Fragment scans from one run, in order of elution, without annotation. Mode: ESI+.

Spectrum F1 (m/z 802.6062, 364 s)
184.073 15
219.174 4
220.176 2
619.466 7
743.459 8
744.550 100

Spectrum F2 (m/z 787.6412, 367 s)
184.074 35
185.076 1
478.330 2
550.328 2
624.506 1
646.485 2
659.427 1
668.496 4
708.462 1
727.567 18
728.469 2
729.589 100

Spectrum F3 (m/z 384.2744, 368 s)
79.052 3
96.091 5
103.077 9
118.922 6
118.932 4
162.943 27
162.961 12
222.023 7
262.246 18
288.935 4
322.246 8
367.276 14
375.273 44
384.271 100

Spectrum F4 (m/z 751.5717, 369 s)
146.980 1
568.504 18
692.491 21
749.133 1
749.166 1
751.568 100

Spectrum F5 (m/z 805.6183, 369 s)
146.983 4
184.073 100
599.494 3
600.507 5
621.490 9
622.494 31
645.487 3
745.481 6
746.473 37
769.484 7
782.555 17
782.583 10
802.989 3

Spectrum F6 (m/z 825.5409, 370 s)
184.074 4
367.196 2
478.328 13
550.326 15
623.485 2
623.511 3
661.418 3
697.426 4
767.570 3
785.449 2
785.476 2
806.574 7
807.580 2
825.539 100

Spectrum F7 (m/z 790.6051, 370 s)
184.074 19
369.349 10
404.389 4
649.518 1
732.551 100

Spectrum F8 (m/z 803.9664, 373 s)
124.999 1
184.073 64
185.076 7
621.485 12
745.473 12
745.565 3
758.556 2
780.046 1
782.565 96
783.568 100
784.571 30

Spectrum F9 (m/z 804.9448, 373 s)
146.981 6
184.073 48
185.078 8
599.493 4
621.481 100
622.489 8
745.477 73
746.474 7
746.502 4
782.567 29
783.569 49
784.573 34
785.580 14
801.975 3

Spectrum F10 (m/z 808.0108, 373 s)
86.097 2
124.999 5
184.073 100
185.076 18
186.077 1
804.982 4

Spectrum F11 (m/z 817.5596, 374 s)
184.073 20
185.075 2
645.486 1
758.569 9
759.570 100
769.471 1
783.564 1
784.578 1
806.564 6
808.572 2
809.599 1

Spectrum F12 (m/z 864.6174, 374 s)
184.073 11
806.566 100
864.617 17

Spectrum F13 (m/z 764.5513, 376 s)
184.073 6
313.275 1
579.533 73
623.502 100
758.566 2

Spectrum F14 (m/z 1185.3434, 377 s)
184.073 34
496.347 11
758.572 29
780.549 12
780.572 11
782.565 100
783.576 15
804.530 10
805.546 10
806.548 8
806.589 8
830.559 9
854.550 21
1185.346 16

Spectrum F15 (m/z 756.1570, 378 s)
124.997 4
184.040 2
184.072 100
185.079 6

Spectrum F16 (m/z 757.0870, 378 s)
86.099 2
104.105 1
125.000 4
184.073 100
185.076 10
185.094 2
186.079 2
478.335 8
733.580 1
748.108 1
757.081 2

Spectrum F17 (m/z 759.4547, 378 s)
86.098 5
125.000 11
166.063 2
184.073 100
184.850 5
184.865 3
184.962 7
185.075 33
479.329 2
496.337 5
497.341 6
503.330 3
576.503 4
757.138 20

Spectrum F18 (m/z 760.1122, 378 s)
86.098 4
125.000 8
166.063 1
184.073 100
184.962 2
185.076 34
186.078 8
496.338 1
497.340 2
757.133 5
758.135 3

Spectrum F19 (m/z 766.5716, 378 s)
184.073 38
579.540 2
580.535 2
581.540 10
623.509 2
624.501 4
625.508 33
758.566 97
760.573 2
766.566 100

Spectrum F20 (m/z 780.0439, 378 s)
125.000 2
146.982 2
184.073 64
185.076 8
186.077 2
575.484 1
575.515 3
597.480 13
721.473 19
758.567 63
759.570 100
760.572 43
780.043 2

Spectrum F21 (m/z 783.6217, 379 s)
86.098 3
125.000 7
184.073 100
184.963 3
185.076 39
496.333 2
497.342 2
527.331 1
781.058 15

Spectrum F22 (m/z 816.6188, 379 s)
184.073 16
758.566 100
816.619 14

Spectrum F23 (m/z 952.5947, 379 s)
184.073 10
758.567 100
952.594 22

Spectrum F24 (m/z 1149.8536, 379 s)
184.073 13
721.456 1
758.566 100
759.567 59
760.569 8
761.583 1
780.544 10
781.550 12
782.561 53
783.569 30
784.586 2

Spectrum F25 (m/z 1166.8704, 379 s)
184.074 10
758.569 100
759.571 50
760.569 3
782.565 52
783.563 33
784.580 1

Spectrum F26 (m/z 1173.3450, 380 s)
184.072 17
758.564 97
759.581 22
780.547 100
781.546 15
782.574 35
783.571 20
804.552 9
805.557 17
808.571 34
808.602 15
830.565 69
831.572 10
1173.338 47

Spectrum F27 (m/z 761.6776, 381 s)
86.097 2
125.000 4
184.073 100
185.076 56
186.078 43
187.080 7
759.133 10

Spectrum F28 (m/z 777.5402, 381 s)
184.072 3
478.326 12
490.295 1
502.329 18
503.330 1
575.500 7
637.419 2
649.423 5
649.917 1
664.265 2
737.439 4
758.571 5
775.057 1
777.539 100

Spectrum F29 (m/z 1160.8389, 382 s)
184.073 16
721.470 7
758.565 85
759.568 24
780.548 100
781.551 46
782.558 50
783.553 6
783.579 8
784.589 12
804.540 35
805.546 21
806.557 11
1160.831 46

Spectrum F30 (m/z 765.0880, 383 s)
184.075 2
253.249 1
327.287 2
328.293 1
340.284 1
577.677 1
579.532 100
580.534 89
623.500 26
624.504 51
748.545 2
754.580 1
763.113 1

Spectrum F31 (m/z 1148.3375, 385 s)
184.074 22
692.549 7
721.471 6
746.561 21
758.570 100
759.571 15
760.578 4
780.547 59
781.582 5
784.571 25
785.574 13
808.588 28
954.601 4
1148.351 6

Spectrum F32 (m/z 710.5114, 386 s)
157.102 2
184.074 3
252.272 3
269.228 4
350.246 27
361.276 27
429.388 2
484.278 2
484.295 2
569.500 7
650.139 5
650.165 5
692.497 3
710.507 100

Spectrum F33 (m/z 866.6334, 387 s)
184.074 11
808.581 100
866.631 17

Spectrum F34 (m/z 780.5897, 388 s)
146.982 5
184.074 74
185.076 4
575.508 9
597.484 34
721.474 41
758.567 100
759.569 89
760.573 7
778.055 4

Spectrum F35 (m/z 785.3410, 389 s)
86.098 4
125.001 9
166.063 2
184.074 100
184.850 3
184.964 6
185.076 30
522.353 2
523.353 3
602.517 2
783.067 17

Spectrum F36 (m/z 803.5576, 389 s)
184.075 7
478.328 4
502.333 7
504.341 7
505.348 1
528.325 2
528.343 4
575.509 1
601.513 6
662.432 2
763.446 2
784.575 1
785.575 1
803.555 100

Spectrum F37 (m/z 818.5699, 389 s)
184.074 100
185.075 4
635.497 10
647.498 4
759.495 14
759.569 9
760.569 80
784.583 18
785.576 12
806.561 6
808.582 3
810.591 4
815.973 4

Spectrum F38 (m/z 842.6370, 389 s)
184.074 13
782.070 1
784.579 100
842.631 15

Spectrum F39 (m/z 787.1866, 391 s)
86.098 2
125.001 4
184.074 100
185.077 33
186.078 18
187.081 1
772.582 21
773.587 3
784.071 2
784.582 22
785.071 3
785.584 4

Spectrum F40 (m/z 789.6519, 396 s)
146.983 2
184.074 28
606.495 7
648.498 1
729.468 1
729.495 1
730.482 28
731.602 100
772.586 3
773.569 1
784.582 3

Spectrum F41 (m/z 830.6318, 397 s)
184.074 14
647.500 3
771.488 3
772.581 100

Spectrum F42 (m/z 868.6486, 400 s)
184.074 11
769.592 2
810.598 100
868.646 20

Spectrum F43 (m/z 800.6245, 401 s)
184.074 23
185.077 2
742.570 100
768.582 1
772.578 2
773.583 1

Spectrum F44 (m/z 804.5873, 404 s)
184.073 18
185.078 1
478.334 1
504.338 1
621.474 1
663.535 1
745.483 1
745.588 2
746.589 15
760.586 2
798.522 1
804.581 100

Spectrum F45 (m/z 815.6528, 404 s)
125.001 1
184.073 31
185.074 1
451.325 1
632.501 1
756.489 1
756.512 2
756.548 1
757.618 36
760.566 1
782.563 1
797.632 2
815.650 100

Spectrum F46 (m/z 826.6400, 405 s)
184.074 15
766.589 2
768.586 100
826.640 27

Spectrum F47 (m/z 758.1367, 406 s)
86.099 1
125.001 3
184.075 100
185.078 6
739.606 1
740.601 2

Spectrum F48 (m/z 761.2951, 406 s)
86.099 4
125.002 8
166.064 2
184.075 100
184.852 3
184.965 6
185.077 28
496.340 2
497.344 3
504.344 1
505.348 1
578.521 2
759.148 13

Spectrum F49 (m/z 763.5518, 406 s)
125.001 3
184.075 100
185.077 42
186.079 32
187.081 5
761.143 6

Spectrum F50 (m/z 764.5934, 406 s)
184.075 13
185.078 6
186.079 6
187.081 2
579.532 16
705.478 1
762.160 1
764.592 100

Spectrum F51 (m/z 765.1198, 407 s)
125.003 8
184.074 100
185.077 51
186.080 51
187.084 17
506.342 9
579.530 87
580.532 100
580.580 17
624.507 7
760.577 8
761.588 15
761.624 6
762.588 8

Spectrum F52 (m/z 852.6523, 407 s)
184.075 12
794.602 100
852.648 14

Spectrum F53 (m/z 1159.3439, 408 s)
184.074 6
760.586 59
761.583 53
762.588 36
763.593 12
779.556 4
782.550 3
794.594 3
798.528 3
798.578 6
834.591 14
835.593 3
857.565 4
1159.341 100

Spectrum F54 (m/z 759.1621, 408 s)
86.098 1
125.000 3
184.074 100
185.076 16
186.079 2

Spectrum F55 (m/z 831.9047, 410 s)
184.074 72
185.077 13
186.078 4
648.516 3
771.612 3
772.488 5
772.584 11
773.492 4
773.593 100
786.596 4
805.626 4
810.593 66
811.597 73
812.600 11

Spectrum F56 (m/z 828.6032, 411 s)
184.074 19
770.601 27
810.606 1
811.601 1
828.608 100

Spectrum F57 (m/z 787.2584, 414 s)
86.098 4
125.001 9
166.063 2
184.073 100
184.851 3
184.963 5
185.076 22
502.328 1
506.360 1
524.367 3
525.371 3
604.536 2
784.077 2
785.077 10

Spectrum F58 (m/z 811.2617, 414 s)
86.098 3
125.000 7
166.062 1
184.073 100
184.962 2
185.076 27
524.368 2
525.372 2
807.996 1
809.000 12

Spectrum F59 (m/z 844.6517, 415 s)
184.073 13
786.594 100
844.646 16

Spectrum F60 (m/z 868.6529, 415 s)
184.072 11
810.597 100
868.644 17

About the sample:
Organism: Homo sapiens
Time: baseline before first ECT
Method: QTOF positive mode
Material: blood plasma
Clinical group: treatment-resistant depression
Treatment: electroconvulsive therapy
Study: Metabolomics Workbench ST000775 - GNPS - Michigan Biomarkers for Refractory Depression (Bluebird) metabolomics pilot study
